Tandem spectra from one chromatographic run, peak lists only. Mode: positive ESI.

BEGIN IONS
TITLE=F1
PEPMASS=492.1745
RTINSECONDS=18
152.0567 4
151.0606 7
150.0576 100
134.0342 4
133.0306 38
104.0519 23
END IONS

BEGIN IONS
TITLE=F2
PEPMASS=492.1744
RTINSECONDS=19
152.0529 3
151.0609 8
150.0575 100
134.0347 3
133.0308 36
104.0521 21
102.0539 4
END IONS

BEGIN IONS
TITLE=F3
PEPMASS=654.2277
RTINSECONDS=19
152.0546 4
151.0604 8
150.0576 100
133.0309 25
104.0517 13
END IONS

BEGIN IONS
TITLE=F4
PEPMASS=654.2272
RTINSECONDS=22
152.0539 4
151.0605 7
150.0575 100
133.0305 27
104.0519 14
END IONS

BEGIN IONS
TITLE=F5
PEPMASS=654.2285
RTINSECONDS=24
152.0548 5
151.0607 7
150.0574 100
133.0308 25
104.0517 13
END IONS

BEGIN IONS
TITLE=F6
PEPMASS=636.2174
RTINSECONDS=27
456.1566 15
312.1104 32
294.0992 56
277.0926 19
276.0889 100
258.0827 13
248.0930 12
228.0694 10
192.0671 27
175.1184 10
151.0624 10
150.0570 89
146.0647 11
145.0498 22
133.0292 21
127.0375 20
104.0533 9
85.0280 11
END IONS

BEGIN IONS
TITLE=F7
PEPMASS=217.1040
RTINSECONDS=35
217.1044 16
202.1088 19
188.1067 4
184.0957 32
166.0851 5
160.0954 5
142.0859 24
124.0744 100
116.0346 7
113.0579 15
112.0731 5
98.0225 57
96.0802 7
95.0480 16
90.0544 29
85.0637 16
83.0497 5
70.0279 13
END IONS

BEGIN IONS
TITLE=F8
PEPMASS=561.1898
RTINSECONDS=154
283.0949 9
282.0988 11
281.0978 100
264.0696 6
235.0918 7
233.0938 18
187.0853 4
150.0586 38
133.0307 4
104.0522 54
END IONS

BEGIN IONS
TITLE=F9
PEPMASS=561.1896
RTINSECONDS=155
283.0963 8
282.1009 19
281.0991 100
264.0719 7
233.0956 15
187.0871 6
150.0569 36
105.0571 3
104.0519 56
END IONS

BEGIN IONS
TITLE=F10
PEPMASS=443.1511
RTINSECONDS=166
408.1335 21
407.1306 77
389.1198 52
359.1094 100
295.0928 58
276.0902 48
258.0794 17
248.0945 87
230.0841 50
228.0692 46
213.0767 15
212.0735 84
200.0898 40
182.0625 60
164.0697 58
150.0568 16
133.0309 21
104.0522 32
END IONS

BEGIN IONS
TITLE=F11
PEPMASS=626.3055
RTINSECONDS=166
624.0308 25
623.0319 100
622.0272 6
611.2412 4
559.0173 3
542.0059 3
541.0089 9
512.3279 5
483.1872 3
478.9888 4
385.2735 4
384.2717 23
369.1383 5
367.2447 5
241.0808 6
213.0867 4
174.1339 4
101.0703 3
END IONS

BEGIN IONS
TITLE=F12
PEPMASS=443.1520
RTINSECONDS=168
408.1345 24
407.1301 88
389.1211 53
360.1093 19
359.1102 92
295.0928 58
276.0882 57
258.0781 17
249.0961 22
248.0946 100
230.0837 41
228.0679 49
212.0734 90
200.0918 42
182.0625 74
176.0563 18
164.0693 64
104.0523 39
END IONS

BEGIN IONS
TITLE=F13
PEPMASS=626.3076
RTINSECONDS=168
624.0345 29
623.0312 100
622.0341 5
611.2415 8
541.0091 9
513.3337 5
512.3289 14
483.1845 6
385.2730 8
384.2725 44
369.1415 11
367.2444 9
337.1160 4
258.1075 5
241.0812 10
183.1488 5
174.1335 5
101.0707 6
END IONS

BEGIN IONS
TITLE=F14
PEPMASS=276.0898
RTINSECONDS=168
183.0845 3
182.0811 100
164.0711 23
156.0630 4
153.0732 7
152.0697 59
136.0743 6
134.0589 13
123.0654 4
110.0572 4
106.0641 6
94.0635 4
END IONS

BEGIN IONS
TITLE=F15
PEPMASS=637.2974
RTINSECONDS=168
637.2953 100
629.2884 8
628.7866 5
512.3325 5
384.2721 8
369.1392 8
367.2417 4
241.0838 4
END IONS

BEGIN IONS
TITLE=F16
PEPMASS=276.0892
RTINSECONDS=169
183.0822 5
182.0804 100
164.0684 18
153.0753 5
152.0701 67
137.0441 4
134.0618 7
124.0748 6
122.0564 6
110.0596 6
106.0634 4
END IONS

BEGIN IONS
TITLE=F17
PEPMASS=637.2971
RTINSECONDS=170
637.2948 100
629.2902 4
628.7829 4
611.2389 3
517.7683 4
517.2562 8
512.3282 4
505.1675 5
466.1591 5
430.8585 3
430.5210 4
408.1524 5
389.2267 4
384.2742 10
367.2409 5
258.1057 3
241.0822 5
101.0706 4
END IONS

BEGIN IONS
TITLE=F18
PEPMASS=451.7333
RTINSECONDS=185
399.2363 53
371.2415 46
354.2191 13
286.1502 39
269.1248 39
258.1547 15
243.0648 13
241.1285 88
229.1167 12
227.1025 15
215.1399 18
199.1065 13
197.1279 12
157.1095 26
133.0601 100
112.0855 17
102.0538 27
86.0969 33
END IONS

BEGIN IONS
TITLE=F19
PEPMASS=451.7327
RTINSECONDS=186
399.2355 34
371.2404 48
354.2122 12
286.1498 47
269.1235 37
258.1538 19
242.1313 11
241.1298 81
226.1191 11
215.1382 14
199.1088 19
197.1297 11
133.0604 100
129.1031 11
112.0863 23
102.0541 33
86.0958 35
84.0438 14
END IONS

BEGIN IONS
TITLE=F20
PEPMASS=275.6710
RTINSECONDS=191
256.1773 7
240.1533 6
239.1501 55
233.1286 5
222.1238 4
197.1268 8
185.1026 24
180.1018 9
143.0811 7
137.0784 10
136.0748 100
119.0476 17
115.0862 8
112.0864 17
91.0536 11
86.0960 6
72.0807 7
70.0651 10
END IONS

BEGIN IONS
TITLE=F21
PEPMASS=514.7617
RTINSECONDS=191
495.2723 28
444.2249 34
333.1955 25
316.1674 46
263.1134 24
251.1508 100
245.1280 60
235.1241 19
234.1228 53
223.1547 34
217.1349 41
217.0821 43
216.1000 26
212.1035 16
166.0611 89
110.0710 41
101.0702 19
84.0437 18
END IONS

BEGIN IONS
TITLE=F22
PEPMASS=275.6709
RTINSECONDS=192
240.1526 9
239.1500 61
233.1284 7
197.1276 7
188.1070 6
185.1028 30
180.1013 12
169.1347 9
143.0811 9
137.0779 11
136.0749 100
119.0478 20
115.0865 9
112.0859 22
91.0536 12
86.0962 7
72.0812 10
70.0649 9
END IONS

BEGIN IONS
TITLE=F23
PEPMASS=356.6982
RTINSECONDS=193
338.1828 43
321.1560 14
314.6716 21
275.1519 21
258.1336 54
256.1732 12
239.1515 89
217.1268 13
216.1209 20
198.1121 15
185.1041 14
180.1013 37
157.1105 16
150.0914 54
136.0756 100
112.0881 25
110.0703 21
86.0964 13
END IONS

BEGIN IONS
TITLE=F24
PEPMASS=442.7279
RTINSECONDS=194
399.2352 84
381.2220 16
372.2435 16
371.2397 88
286.1512 71
269.1234 48
258.1548 28
241.1294 100
241.0835 20
228.1346 30
227.1033 39
215.1389 24
199.1086 17
197.1266 29
157.1075 19
102.0549 49
86.0958 47
84.0442 23
END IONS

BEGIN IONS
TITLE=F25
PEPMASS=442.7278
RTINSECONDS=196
400.2355 20
399.2339 76
372.2437 18
371.2413 96
286.1513 81
269.1248 62
258.1542 36
241.1287 100
228.1345 20
227.1045 17
215.1397 19
199.1068 20
197.1277 28
157.1080 23
112.0861 23
102.0545 45
86.0959 62
84.0450 35
END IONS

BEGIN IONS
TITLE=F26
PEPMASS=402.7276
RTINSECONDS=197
327.2052 14
312.1561 10
272.1225 11
270.1419 8
254.1101 8
229.1407 11
228.1335 100
211.1093 27
200.1385 36
194.0784 12
183.1105 21
182.1299 9
173.1266 15
171.0759 16
155.1178 10
118.0854 30
117.1004 28
72.0820 22
END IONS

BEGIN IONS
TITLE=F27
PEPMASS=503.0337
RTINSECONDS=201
431.1455 20
360.1031 30
357.2273 57
329.2302 34
276.1552 30
256.1763 33
245.0774 25
239.1498 50
231.0600 28
226.1527 22
217.0802 53
199.1086 27
185.1268 20
171.1120 29
157.1325 100
130.0468 24
129.1017 63
86.0965 57
END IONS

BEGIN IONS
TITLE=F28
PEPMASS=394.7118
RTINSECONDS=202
372.2453 15
371.2412 88
287.1525 13
286.1518 100
269.1262 40
258.1562 59
243.1338 26
241.1300 100
227.1004 19
215.1376 13
199.1079 21
197.1292 36
132.1021 42
112.0869 30
102.0551 48
86.0959 37
84.0442 38
70.0658 12
END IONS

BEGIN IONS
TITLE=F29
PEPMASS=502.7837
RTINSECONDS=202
226.1558 34
217.0807 39
216.0996 27
200.0511 14
199.1070 24
185.1279 22
181.0961 22
171.1112 23
158.1367 17
157.1323 100
157.0597 13
136.0388 16
130.0503 25
129.1013 49
120.0654 21
86.0963 64
84.0819 16
70.0659 22
END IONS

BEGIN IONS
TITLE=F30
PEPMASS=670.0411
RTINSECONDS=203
640.8611 9
640.3593 15
631.3433 4
623.0349 21
622.0309 100
621.9289 4
602.9940 5
592.3262 5
583.8055 5
540.0051 6
427.2178 4
234.1068 13
217.0801 15
216.0959 12
199.1788 5
199.1098 4
157.1354 13
86.0963 9
END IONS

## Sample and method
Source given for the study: food metagenome
Instrument: maXis
Study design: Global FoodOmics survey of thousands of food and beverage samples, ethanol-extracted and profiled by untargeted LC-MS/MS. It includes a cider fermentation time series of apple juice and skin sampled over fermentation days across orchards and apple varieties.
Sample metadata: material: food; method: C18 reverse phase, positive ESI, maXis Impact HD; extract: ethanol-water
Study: GFOP - Food - Plate1-26;28
MassIVE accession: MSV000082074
